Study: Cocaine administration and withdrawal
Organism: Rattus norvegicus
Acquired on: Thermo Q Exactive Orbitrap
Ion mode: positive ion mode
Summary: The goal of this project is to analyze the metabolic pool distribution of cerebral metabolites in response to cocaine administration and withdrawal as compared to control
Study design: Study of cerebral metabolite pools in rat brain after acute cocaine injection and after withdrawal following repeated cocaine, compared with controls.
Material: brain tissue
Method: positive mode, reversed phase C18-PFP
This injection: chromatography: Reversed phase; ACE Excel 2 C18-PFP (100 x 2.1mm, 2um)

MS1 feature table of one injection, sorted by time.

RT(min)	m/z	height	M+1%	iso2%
5.88	716.4	4.8e4	67	-
5.88	869.9	3.9e4	-	-
5.88	492.4	3.0e4	-	-
5.89	368.7	6.3e4	-	-
5.89	641.5	4.6e4	-	-
5.89	881.4	3.6e4	89	-
5.89	623.3	3.5e4	-	-
5.89	946.9	3.4e4	-	-
5.89	618.8	4.4e4	-	-
5.89	885.6	4.4e4	-	-
5.89	854.6	4.3e4	-	-
5.89	853.3	3.3e4	-	-
5.89	373.0	3.2e4	-	-
5.90	371.1	9.5e4	34	-
5.90	393.4	7.9e4	-	-
5.90	389.0	4.5e4	-	-
5.90	770.7	3.0e4	-	-
5.91	359.2	8.7e4	-	-
5.91	387.3	5.5e4	-	-
5.92	375.4	5.4e4	-	-
5.93	180.3	7.7e4	-	-
5.93	165.0	5.1e4	-	-
5.93	129.2	2.9e4	-	-
5.94	690.0	6.7e4	-	-
5.94	641.2	3.7e4	-	-
5.95	282.5	4.5e4	-	-
5.95	200.2	4.2e4	-	-
5.96	200.9	8.1e4	-	-
5.96	256.9	4.8e4	-	-
5.97	882.3	9.6e4	-	-
5.97	453.2	8.6e4	-	-
5.97	879.7	3.7e4	-	-
5.97	433.3	3.1e4	-	-
5.98	439.0	8.4e4	-	-
5.98	881.9	5.3e4	87	-
5.98	414.5	5.3e4	-	-
5.98	844.0	4.0e4	-	-
5.98	507.7	3.7e4	-	-
5.98	468.2	3.4e4	-	-
5.98	931.6	3.3e4	68	-
5.98	185.1	1.2e5	-	-
5.98	826.7	1.1e5	69	-
5.98	153.2	1.1e5	-	-
5.98	483.7	7.0e4	-	-
5.98	459.3	5.3e4	48	-
5.98	440.3	5.0e4	-	-
5.98	673.8	4.8e4	-	-
5.98	890.6	4.7e4	-	-
5.98	903.7	4.6e4	-	-
5.98	828.6	4.3e4	-	-
5.98	408.4	4.2e4	-	-
5.98	878.9	3.8e4	-	-
5.98	881.2	3.4e4	-	-
5.98	908.1	3.3e4	-	-
5.98	862.6	3.2e4	-	-
5.98	675.5	3.2e4	-	-
5.98	512.7	3.1e4	-	-
5.99	413.0	1.4e5	-	-
5.99	603.5	1.3e5	62	-
5.99	801.7	1.1e5	-	-
5.99	799.8	9.4e4	57	-
5.99	888.0	6.9e4	69	-
5.99	681.7	5.9e4	61	-
5.99	798.9	5.5e4	-	-
5.99	440.0	5.5e4	46	-
5.99	892.1	5.3e4	81	-
5.99	886.4	4.9e4	-	-
5.99	948.8	4.8e4	55	-
5.99	459.1	4.7e4	-	-
5.99	696.8	4.6e4	-	-
5.99	711.9	4.5e4	-	-
5.99	675.0	4.4e4	55	-
5.99	914.5	4.2e4	63	-
5.99	954.1	4.2e4	-	-
5.99	853.3	3.9e4	-	-
5.99	884.4	3.6e4	-	-
5.99	909.3	3.5e4	-	-
5.99	877.7	3.5e4	-	-
5.99	922.5	3.0e4	-	-
6.00	827.2	1.4e5	-	-
6.00	409.4	1.4e5	-	-
6.00	688.0	1.3e5	-	-
6.00	900.8	1.2e5	-	-
6.00	495.2	9.5e4	-	-
6.00	96.4	8.1e4	-	-
6.00	902.1	7.8e4	-	-
6.00	693.4	7.0e4	-	-
6.00	905.7	6.7e4	25	-
6.00	611.3	5.8e4	55	-
6.00	864.4	5.7e4	45	-
6.00	429.0	5.2e4	42	-
6.00	951.4	4.9e4	-	-
6.00	891.2	4.6e4	-	-
6.00	748.1	4.3e4	-	-
6.00	941.8	4.3e4	-	-
6.00	999.3	4.0e4	-	-
6.00	683.3	3.9e4	-	-
6.00	485.4	3.8e4	-	-
6.00	712.7	3.6e4	-	-
6.00	788.2	3.5e4	-	-
6.00	961.9	3.2e4	-	-
6.00	711.4	3.1e4	-	-
6.00	945.9	3.0e4	-	-
6.00	690.2	1.1e5	-	-
6.00	687.0	8.4e4	-	-
6.00	694.4	8.0e4	50	-
6.00	691.6	7.6e4	-	-
6.00	692.5	7.6e4	-	-
6.00	897.4	6.4e4	-	-
6.00	527.9	6.4e4	-	-
6.00	528.6	6.0e4	-	-
6.00	429.5	5.0e4	-	-
6.00	533.9	4.9e4	-	-
6.00	510.3	4.6e4	-	-
6.00	532.6	4.6e4	-	-
6.00	535.0	4.5e4	-	-
6.00	512.0	3.5e4	-	-
6.00	720.4	3.0e4	-	-
6.00	744.5	3.0e4	-	-
6.01	535.9	3.6e4	-	-
6.01	529.9	3.5e4	-	-
6.01	514.5	3.5e4	-	-
6.01	532.1	3.4e4	-	-
6.01	661.5	3.3e4	-	-
6.01	573.2	3.2e4	-	-
6.01	592.3	3.2e4	-	-
6.01	725.2	3.0e4	-	-
6.02	203.1	6.6e4	-	-
6.02	666.4	5.8e4	-	-
6.02	312.1	4.7e4	-	-
6.02	533.6	4.5e4	-	-
6.02	318.7	3.8e4	-	-
6.02	315.9	3.5e4	-	-
6.02	273.0	4.9e4	-	-
6.02	392.7	3.2e4	-	-
6.02	530.7	3.1e4	-	-
6.02	358.9	3.1e4	-	-
6.03	312.9	4.9e4	-	-
6.03	242.4	4.1e4	-	-
6.03	659.9	3.9e4	-	-
6.03	299.2	3.5e4	-	-
6.04	274.8	9.6e4	-	-
6.04	248.9	5.1e4	-	-
6.04	639.6	3.9e4	-	-
6.04	260.2	3.9e4	-	-
6.04	192.9	3.6e4	-	-
6.04	229.0	3.2e4	-	-
6.04	354.8	3.2e4	-	-
6.04	422.2	3.1e4	-	-
6.04	328.1	1.4e5	-	-
6.04	262.8	1.3e5	-	-
6.04	200.9	1.2e5	-	-
6.04	251.1	8.7e4	-	-
6.04	314.6	8.7e4	-	-
6.04	334.7	8.1e4	-	-
6.04	254.9	7.1e4	-	-
6.04	242.9	6.9e4	-	-
6.04	300.8	6.5e4	-	-
6.04	160.4	6.1e4	-	-
6.04	333.8	5.7e4	-	-
6.04	428.4	4.3e4	-	-
6.04	391.0	4.0e4	-	-
6.04	562.6	3.8e4	52	-
6.04	192.1	3.2e4	-	-
6.04	536.3	3.0e4	-	-
6.04	548.7	3.0e4	-	-
6.05	282.0	7.0e4	-	-
6.05	274.1	6.7e4	-	-
6.05	256.2	5.9e4	-	-
6.05	640.2	4.3e4	-	-
6.05	262.2	4.2e4	-	-
6.05	293.0	3.8e4	-	-
6.05	302.8	3.8e4	-	-
6.05	316.8	3.8e4	-	-
6.05	285.0	3.3e4	-	-
6.05	414.6	3.0e4	-	-
6.06	608.3	1.5e5	-	-
6.06	268.0	5.0e4	-	-
6.06	606.4	4.9e4	-	-
6.06	218.2	4.7e4	-	-
6.06	665.6	4.1e4	-	-
6.06	388.2	4.0e4	-	-
6.06	191.1	3.6e4	-	-
6.06	304.8	3.4e4	-	-
6.06	272.1	3.4e4	-	-
6.06	254.1	3.5e4	-	-
6.08	409.1	7.2e4	-	-
6.09	610.3	9.1e4	-	-
6.09	728.2	5.1e4	-	-
6.09	669.1	4.2e4	-	-
6.09	376.1	3.5e4	-	-
6.11	738.4	3.8e4	-	-
6.12	881.6	3.0e4	-	-
6.12	609.3	7.6e4	-	-
6.12	920.5	6.0e4	78	-
6.12	894.4	4.9e4	71	-
6.12	598.2	3.2e4	-	-
6.13	369.4	9.5e4	36	-
6.13	410.9	8.6e4	41	-
6.13	393.1	5.8e4	-	-
6.13	698.0	4.5e4	56	-
6.13	414.1	4.1e4	-	-
6.13	662.6	3.7e4	-	-
6.13	614.2	3.5e4	-	-
6.13	730.3	3.5e4	61	-
6.13	663.6	3.5e4	-	-
6.13	405.0	3.4e4	-	-
6.13	615.2	3.4e4	-	-
6.13	643.1	3.2e4	-	-
6.13	882.3	3.1e4	-	-
6.13	804.0	3.0e4	-	-
6.14	844.4	1.1e5	77	-
6.14	412.9	7.1e4	-	-
6.14	612.3	5.7e4	-	-
6.14	664.3	5.1e4	-	-
6.14	697.8	4.8e4	52	-
6.14	403.0	4.1e4	-	-
6.14	687.4	3.7e4	-	-
6.14	661.2	3.5e4	-	-
6.14	404.4	3.2e4	-	-
6.15	640.1	8.4e4	65	-
6.15	668.1	7.9e4	-	-
6.15	665.3	5.2e4	-	-
6.15	658.2	4.0e4	-	-
6.15	591.3	3.9e4	-	-
6.15	602.3	3.6e4	-	-
6.15	394.3	3.5e4	-	-
6.15	402.2	3.0e4	-	-
6.15	532.1	5.9e4	-	-
6.15	368.7	3.4e4	-	-
6.16	234.0	4.8e4	-	-
6.16	613.3	3.6e4	-	-
6.17	338.4	8.8e4	35	-
6.17	714.2	4.9e4	61	-
6.17	355.2	3.6e4	-	-
6.19	642.1	6.3e4	-	-
6.19	637.3	3.4e4	-	-
6.19	233.1	3.0e4	-	-
6.20	288.2	7.6e4	-	-
6.21	666.2	1.0e5	-	-
6.21	300.5	7.4e4	-	-
6.21	315.0	5.4e4	-	-
6.21	141.2	9.1e4	-	-
6.21	314.2	9.1e4	-	-
6.21	223.9	8.6e4	-	-
6.21	300.1	8.2e4	-	-
6.21	288.8	7.9e4	-	-
6.21	104.3	6.9e4	-	-
6.21	423.0	6.1e4	-	-
6.21	636.2	5.6e4	-	-
6.21	604.3	5.0e4	61	-
6.21	824.3	3.4e4	-	-
6.21	424.2	3.0e4	-	-
6.22	320.7	4.2e4	-	-
6.22	700.2	4.1e4	-	-
6.22	888.6	3.2e4	-	-
6.22	701.2	3.0e4	-	-
6.23	288.0	5.5e4	-	-
6.24	155.1	1.2e5	-	-
6.24	312.9	4.2e4	-	-
6.24	219.0	3.3e4	-	-
6.24	283.9	3.1e4	-	-
6.24	266.0	3.1e4	-	-
6.24	880.0	3.0e4	-	-
6.25	297.3	3.8e4	-	-
6.26	101.2	9.2e4	-	-
6.26	281.0	3.9e4	-	-
6.26	640.2	3.3e4	-	-
6.26	208.8	1.2e5	-	-
6.26	207.9	7.6e4	-	-
6.26	318.6	6.4e4	-	-
6.26	105.1	5.7e4	-	-
6.26	322.8	4.2e4	-	-
6.26	279.0	3.7e4	-	-
6.26	277.0	3.6e4	-	-
6.26	265.0	3.6e4	-	-
6.26	306.9	3.6e4	-	-
6.26	298.9	3.6e4	-	-
6.26	304.0	3.4e4	-	-
6.26	260.9	3.3e4	-	-
6.26	627.4	3.2e4	-	-
6.26	308.0	3.1e4	-	-
6.26	291.0	3.1e4	-	-
6.26	267.0	3.0e4	-	-
6.27	206.8	1.5e5	-	-
6.27	174.1	8.4e4	-	-
6.27	223.2	5.8e4	-	-
6.27	326.8	5.2e4	-	-
6.27	328.8	5.0e4	-	-
6.27	220.0	4.8e4	-	-
6.27	253.0	4.3e4	-	-
6.27	227.1	3.9e4	-	-
6.27	286.8	3.8e4	-	-
6.27	240.9	3.4e4	-	-
6.27	292.9	3.2e4	-	-
6.28	172.2	9.7e4	-	-
6.28	202.0	4.5e4	-	-
6.28	221.1	3.5e4	-	-
6.29	198.1	1.4e5	-	-
6.29	203.8	3.9e4	-	-
6.29	237.1	3.4e4	-	-
6.29	310.9	3.3e4	-	-
6.29	285.9	4.4e4	-	-
6.29	297.8	4.0e4	-	-
6.29	254.0	3.3e4	-	-
6.30	222.0	3.4e4	-	-
6.30	296.9	3.1e4	-	-
6.31	164.2	1.4e5	-	-
6.31	294.9	8.8e4	-	-
6.31	308.9	3.1e4	-	-
6.31	193.3	6.1e4	-	-
6.32	205.0	7.0e4	-	-
6.32	295.8	5.5e4	-	-
6.32	280.0	3.7e4	-	-
6.33	194.0	1.4e5	-	-
6.34	95.7	1.1e5	-	-
6.36	95.1	3.7e4	-	-
6.36	123.2	3.4e4	-	-
6.36	128.2	3.2e4	-	-
6.43	210.8	5.9e4	-	-
